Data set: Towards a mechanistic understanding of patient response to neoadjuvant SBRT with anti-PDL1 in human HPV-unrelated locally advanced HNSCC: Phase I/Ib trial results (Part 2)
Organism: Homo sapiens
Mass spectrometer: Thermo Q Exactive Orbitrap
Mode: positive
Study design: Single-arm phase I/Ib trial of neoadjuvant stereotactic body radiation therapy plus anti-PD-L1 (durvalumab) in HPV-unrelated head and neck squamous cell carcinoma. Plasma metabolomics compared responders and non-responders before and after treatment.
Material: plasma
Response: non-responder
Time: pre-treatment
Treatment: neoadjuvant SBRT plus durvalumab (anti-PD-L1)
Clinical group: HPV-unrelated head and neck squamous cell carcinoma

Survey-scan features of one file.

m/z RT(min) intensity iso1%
169.997 4.03 2.0e5 -
182.962 4.03 1.9e5 -
267.901 4.03 1.6e5 -
179.991 4.03 1.4e5 -
322.883 4.03 1.4e5 -
112.956 4.03 1.2e5 -
333.914 4.03 8.6e4 -
112.987 4.03 7.6e4 -
127.967 4.04 4.3e5 -
166.476 4.04 1.1e5 -
109.989 4.04 1.1e5 -
170.985 4.04 1.0e5 -
191.978 4.04 7.6e4 -
332.910 4.04 7.2e4 -
251.074 4.04 6.6e4 -
297.917 4.04 5.0e4 -
113.518 4.05 8.1e4 -
126.955 4.05 3.0e5 -
81.045 4.05 2.3e5 -
276.896 4.05 2.0e5 -
101.509 4.05 1.9e5 -
164.006 4.05 9.0e4 -
113.007 4.05 9.0e4 -
191.982 4.05 7.9e4 -
284.834 4.05 7.6e4 -
404.816 4.05 7.2e4 -
229.011 4.05 6.7e4 -
313.853 4.05 6.1e4 -
159.962 4.06 7.1e4 -
92.005 4.06 6.2e4 -
306.891 4.06 1.3e5 -
129.954 4.06 1.1e5 -
212.011 4.06 1.1e5 -
307.889 4.06 1.0e5 -
302.896 4.06 6.6e4 -
218.983 4.06 4.6e4 -
197.992 4.07 3.3e5 -
156.966 4.07 2.4e5 -
145.035 4.07 1.8e5 -
191.993 4.07 1.2e5 -
280.932 4.07 7.9e4 -
134.928 4.07 6.3e4 -
176.927 4.07 6.0e4 -
240.987 4.07 5.8e4 -
112.522 4.07 4.5e4 -
142.123 4.07 4.4e4 -
124.978 4.07 6.5e4 -
138.980 4.07 6.1e4 -
132.056 4.07 4.8e4 -
105.963 4.07 4.5e4 -
224.076 4.08 3.6e5 -
96.961 4.08 3.4e5 -
204.967 4.08 1.0e5 -
187.960 4.08 7.3e4 -
184.933 4.08 7.2e4 -
168.994 4.08 6.4e4 -
194.117 4.08 4.6e4 -
266.122 4.08 4.2e4 -
250.075 4.08 7.8e4 -
131.023 4.08 5.4e4 -
72.937 4.09 1.9e5 -
138.991 4.09 1.7e5 -
170.981 4.09 1.2e5 -
292.867 4.09 5.6e4 -
175.960 4.09 4.2e4 -
205.045 4.09 1.6e5 -
184.961 4.09 1.2e5 -
159.965 4.09 1.2e5 -
120.025 4.09 1.2e5 -
181.033 4.09 6.8e4 -
113.020 4.09 5.9e4 -
136.022 4.09 5.2e4 -
151.005 4.09 4.8e4 -
191.978 4.10 5.6e4 -
146.961 4.12 5.1e4 -
124.041 4.12 3.9e4 -
68.993 4.12 4.0e5 -
189.959 4.12 3.3e5 -
161.003 4.12 1.9e5 -
204.024 4.12 1.7e5 -
189.997 4.12 1.6e5 -
189.980 4.12 1.5e5 -
217.954 4.12 1.5e5 -
131.035 4.12 1.2e5 -
149.966 4.12 1.1e5 -
236.938 4.12 1.1e5 -
191.956 4.12 1.1e5 -
303.883 4.12 9.9e4 -
297.861 4.12 8.8e4 -
241.998 4.12 6.5e4 -
209.003 4.12 5.9e4 -
229.011 4.12 5.8e4 -
167.991 4.12 5.4e4 -
217.985 4.12 4.9e4 -
222.081 4.12 4.8e4 -
211.004 4.12 4.8e4 -
89.002 4.12 4.6e4 -
302.896 4.12 3.3e4 -
210.024 4.13 4.2e5 -
84.057 4.13 3.0e5 -
162.002 4.13 1.7e5 -
208.028 4.13 7.5e4 -
277.965 4.13 7.2e4 -
170.469 4.13 5.7e4 -
112.987 4.13 5.4e4 -
183.029 4.13 5.1e4 -
325.860 4.13 5.1e4 -
176.996 4.13 4.3e4 -
185.115 4.13 2.0e5 -
180.034 4.13 6.3e4 -
183.982 4.13 5.3e4 -
121.035 4.13 3.9e4 -
164.001 4.14 7.1e4 -
209.028 4.14 5.0e4 -
105.091 4.15 1.8e5 -
188.997 4.15 1.8e5 -
68.993 4.15 2.6e5 -
214.003 4.15 1.4e5 -
164.995 4.15 1.3e5 -
163.998 4.15 1.3e5 -
217.998 4.15 1.1e5 -
138.991 4.15 1.1e5 -
121.971 4.15 8.7e4 -
181.996 4.15 7.1e4 -
107.517 4.15 3.8e4 -
116.107 4.15 3.6e4 -
172.991 4.15 2.8e4 -
631.803 4.16 1.1e5 -
172.996 4.16 9.3e4 -
180.964 4.16 6.2e4 -
117.934 4.16 6.2e4 -
293.854 4.16 5.6e4 -
322.948 4.16 5.3e4 -
193.006 4.16 4.4e4 -
128.971 4.16 4.1e4 -
230.982 4.17 8.8e4 -
285.867 4.17 5.0e4 -
192.990 4.17 1.1e5 -
184.026 4.17 4.7e4 -
347.012 4.17 4.0e4 -
279.894 4.18 5.2e4 -
138.980 4.18 4.0e4 -
312.899 4.18 3.5e4 -
83.038 4.19 4.2e4 -
156.981 4.20 5.9e4 -
112.988 4.20 4.4e4 -
135.084 4.20 4.1e4 -
191.001 4.20 4.0e4 -
141.989 4.20 8.0e4 -
219.018 4.20 2.6e4 -
190.050 4.21 5.3e4 -
94.065 4.21 4.2e4 -
202.029 4.21 4.2e4 -
140.082 4.21 3.4e4 -
111.055 4.21 3.4e4 -
107.517 4.21 2.9e4 -
92.503 4.23 3.9e4 -
101.011 4.23 2.7e4 -
96.515 4.23 4.4e4 -
88.503 4.23 3.3e4 -
125.096 4.23 2.6e4 -
139.112 4.24 2.8e4 -
252.174 4.24 2.7e4 -
228.232 4.25 3.2e4 -
138.055 4.25 2.5e4 -
153.033 4.26 4.0e4 -
322.883 4.26 3.9e4 -
173.079 4.26 3.1e4 -
172.018 4.26 2.4e4 -
132.035 4.26 9.2e4 -
245.034 4.27 4.0e4 -
118.065 4.27 3.3e4 -
129.055 4.27 2.6e4 -
289.980 4.27 5.5e4 -
187.984 4.27 3.9e4 -
290.978 4.27 3.3e4 -
536.165 4.27 3.3e4 -
280.932 4.27 3.0e4 -
112.075 4.27 2.9e4 -
143.070 4.27 2.8e4 -
278.897 4.28 3.2e4 -
217.959 4.28 3.1e4 -
117.066 4.28 3.1e4 -
279.895 4.28 2.9e4 -
141.989 4.30 7.7e4 -
142.123 4.30 3.0e4 -
99.092 4.30 2.7e4 -
152.071 4.30 2.7e4 -
123.080 4.30 2.7e4 -
172.996 4.31 4.0e4 -
124.040 4.31 2.4e4 -
142.097 4.31 2.2e4 -
112.520 4.32 1.4e5 -
86.084 4.33 3.4e4 -
212.003 4.33 3.0e4 -
118.028 4.33 3.7e4 -
83.037 4.33 2.6e4 -
194.117 4.33 2.5e4 -
183.985 4.35 4.0e4 -
297.897 4.35 3.0e4 -
